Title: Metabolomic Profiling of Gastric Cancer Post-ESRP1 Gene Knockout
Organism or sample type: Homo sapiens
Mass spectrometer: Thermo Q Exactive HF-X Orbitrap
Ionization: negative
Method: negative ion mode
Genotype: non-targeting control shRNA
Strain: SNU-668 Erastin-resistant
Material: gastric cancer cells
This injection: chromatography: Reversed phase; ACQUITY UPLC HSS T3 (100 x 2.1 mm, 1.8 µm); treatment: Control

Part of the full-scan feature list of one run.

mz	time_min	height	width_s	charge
316.7905	5.91	2.9e5	9	-
269.0852	5.92	1.7e6	3	-
266.8640	5.92	5.5e5	9	-
258.8322	5.92	4.0e5	12	-
282.7703	5.92	3.7e5	8	-
370.1768	5.93	3.6e5	3	-
244.8089	5.93	3.4e5	8	-
307.1117	5.93	3.3e5	5	-
320.7389	5.93	3.1e5	10	-
184.8797	5.93	2.9e5	16	-
186.9239	5.94	2.4e6	16	-
707.1780	5.94	1.6e6	5	1
667.1892	5.94	7.0e5	3	-
371.2434	5.94	5.6e5	5	-
215.1282	5.94	5.2e5	3	-
357.2212	5.94	4.6e5	2	-
198.8761	5.94	4.6e5	17	-
305.0814	5.94	4.3e5	1	-
159.1017	5.94	4.2e5	3	-
369.2280	5.95	7.0e5	6	-
278.1526	5.95	5.8e5	2	-
227.1284	5.95	3.8e5	5	-
76.1333	5.95	3.6e5	4	-
229.1342	5.95	3.3e5	4	-
314.7935	5.95	3.1e5	11	-
155.8737	5.95	2.9e5	16	-
415.2631	5.95	4.7e5	3	-
641.2096	5.95	4.4e5	3	-
183.9265	5.95	3.9e5	7	-
182.9389	5.95	3.4e5	6	-
235.9242	5.95	3.0e5	16	-
177.0913	5.96	2.8e6	2	-
329.2330	5.96	2.4e6	4	1
325.0331	5.96	2.3e6	2	1
342.0232	5.96	1.5e6	2	1
206.7885	5.96	1.2e6	20	-
393.0206	5.96	1.1e6	2	-
295.0141	5.96	1.1e6	2	-
456.0033	5.96	8.8e5	3	-
318.9984	5.96	8.0e5	2	-
335.0618	5.96	7.7e5	3	-
207.0657	5.96	7.6e5	2	-
382.9915	5.96	7.2e5	2	-
209.9583	5.96	6.7e5	9	-
458.0001	5.96	6.6e5	1	-
428.9841	5.96	6.1e5	2	-
306.0592	5.96	6.1e5	2	-
171.1018	5.96	5.7e5	6	-
384.9884	5.96	5.5e5	2	-
164.9630	5.96	5.4e5	3	-
418.9554	5.96	5.3e5	2	-
430.9815	5.96	4.5e5	2	-
365.2094	5.96	4.1e5	4	-
327.2173	5.96	4.0e5	11	-
371.1892	5.96	3.2e5	6	-
229.1440	5.96	3.0e5	14	-
93.0335	5.96	2.9e5	2	-
121.0284	5.97	2.9e6	2	-
369.0421	5.97	2.3e6	2	1
289.0691	5.97	2.1e6	2	-
385.9169	5.97	1.4e6	2	-
134.0364	5.97	7.5e5	2	-
483.0223	5.97	7.4e5	3	-
395.0171	5.97	6.2e5	2	-
267.0874	5.97	6.0e5	3	-
352.0521	5.97	4.7e5	3	-
144.0446	5.97	3.7e5	4	-
429.9858	5.97	3.1e5	2	-
209.9250	5.97	2.9e5	11	-
283.1007	5.98	2.1e6	3	1
325.1476	5.98	1.2e6	5	-
248.8033	5.98	3.5e5	12	-
306.7619	5.98	3.3e5	12	-
431.1701	5.98	8.3e5	2	-
327.1632	5.98	6.7e5	7	-
341.1423	5.98	5.7e5	5	-
546.0061	5.98	5.1e5	2	-
128.8771	5.98	4.1e5	19	-
246.8061	5.99	4.8e5	12	-
304.7647	5.99	4.4e5	13	-
1019.2990	6.00	5.7e5	5	1
193.9589	6.00	5.4e5	36	-
126.8800	6.00	5.3e5	23	-
197.7962	6.00	3.0e5	11	-
361.1031	6.01	1.2e6	2	-
185.0812	6.01	9.6e5	3	-
170.8700	6.01	9.5e5	23	-
193.0862	6.01	8.4e5	2	-
204.7908	6.01	8.2e5	15	-
374.2443	6.01	6.8e5	2	-
173.1175	6.01	5.5e5	7	-
211.0605	6.01	5.1e5	3	-
212.9430	6.01	4.0e5	6	-
136.9088	6.01	3.7e5	8	-
211.8875	6.01	3.0e5	8	-
111.0077	6.01	3.0e5	3	-
325.2017	6.01	2.9e5	4	-
130.0863	6.01	1.5e6	19	-
208.7859	6.01	5.5e5	18	3
213.9503	6.01	4.8e5	9	-
163.9556	6.01	3.7e5	11	-
243.1598	6.01	2.9e5	3	-
341.1787	6.02	1.7e6	6	1
244.1375	6.02	7.5e5	3	-
182.8856	6.02	4.5e5	11	-
410.2208	6.02	3.9e5	3	-
186.9308	6.02	3.9e5	6	-
280.1143	6.02	3.0e5	2	-
297.1163	6.03	2.2e6	3	-
355.1581	6.03	1.2e6	8	-
182.9743	6.03	5.9e5	17	-
357.1737	6.03	4.5e5	9	-
385.1685	6.03	3.0e5	14	-
164.8738	6.03	3.0e5	23	-
182.9389	6.03	3.0e5	4	-
182.9199	6.03	2.9e5	4	-
80.9157	6.04	2.4e6	10	-
162.8303	6.04	4.6e5	7	-
160.8331	6.04	4.6e5	4	-
248.0797	6.04	3.4e5	10	-
348.2305	6.04	3.1e5	7	-
574.0376	6.04	1.0e6	2	-
160.8781	6.04	9.8e5	21	-
139.0060	6.04	9.4e5	7	-
576.0346	6.04	8.9e5	2	-
538.0606	6.04	7.6e5	2	-
143.8642	6.04	5.2e5	13	-
92.9099	6.04	4.2e5	26	-
223.8483	6.04	4.0e5	10	-
351.2171	6.04	4.0e5	7	-
540.0586	6.04	3.7e5	2	-
162.8319	6.04	3.2e5	4	-
333.2067	6.04	2.9e5	9	-
209.8899	6.05	1.6e6	16	-
343.2121	6.05	3.7e5	5	-
236.1052	6.05	3.5e5	2	-
460.6469	6.05	3.2e5	4	-
293.1756	6.06	7.9e5	2	-
211.1333	6.06	3.6e5	2	-
283.1101	6.06	3.1e5	2	-
159.0654	6.06	3.0e5	6	-
313.1114	6.06	3.0e5	2	-
355.1945	6.07	2.2e6	6	1
369.1734	6.07	1.3e6	10	1
474.3003	6.07	9.1e5	3	-
587.1772	6.07	5.7e5	2	-
187.1333	6.07	4.5e5	5	-
269.1311	6.08	3.3e6	3	1
311.1321	6.08	2.0e6	3	1
527.2216	6.08	1.4e6	3	-
485.2372	6.08	1.3e6	3	-
410.2983	6.08	1.2e6	3	-
446.2749	6.08	9.7e5	2	-
529.2184	6.08	9.1e5	3	-
315.2537	6.08	7.6e5	2	-
823.6167	6.08	7.6e5	2	-
479.2927	6.08	7.1e5	3	-
543.1955	6.08	6.5e5	3	-
496.2828	6.08	5.7e5	2	-
585.1804	6.08	5.4e5	3	-
275.1353	6.08	4.7e5	2	-
505.2266	6.08	4.5e5	2	-
645.1362	6.08	3.8e5	2	-
545.1926	6.08	3.8e5	4	-
201.9251	6.08	3.5e5	15	-
139.0060	6.09	9.4e5	5	-
194.0815	6.09	4.1e5	2	-
193.0862	6.09	3.1e5	2	-
159.8592	6.09	1.1e6	4	-
159.8777	6.09	1.0e6	9	-
209.9602	6.09	1.0e6	5	-
215.8680	6.09	9.1e5	2	-
573.1803	6.09	6.3e5	4	-
125.8723	6.09	6.0e5	7	-
92.9438	6.09	5.2e5	31	-
371.1891	6.09	5.2e5	7	-
221.8512	6.09	4.4e5	3	-
311.2225	6.09	4.2e5	4	-
350.2465	6.09	4.0e5	2	-
124.8902	6.09	3.9e5	8	-
127.8693	6.09	3.6e5	23	-
324.7621	6.09	3.6e5	24	-
214.8795	6.09	3.5e5	14	-
313.7908	6.09	3.2e5	16	-
191.8542	6.10	9.4e5	23	-
788.4992	6.10	3.5e5	12	-
400.6914	6.10	3.3e5	21	-
372.1480	6.10	3.0e5	3	-
388.1551	6.11	5.3e5	3	-
210.0070	6.12	1.1e6	3	-
160.8052	6.12	7.1e5	14	-
160.8805	6.12	5.9e5	4	-
162.8784	6.12	5.3e5	4	-
344.7300	6.12	4.5e5	16	-
188.8607	6.12	2.9e5	13	-
325.1476	6.13	1.4e6	4	1
141.8671	6.13	7.7e5	23	-
159.8442	6.13	4.4e5	8	-
199.7925	6.13	3.5e5	3	-
255.2327	6.13	2.7e6	3	1
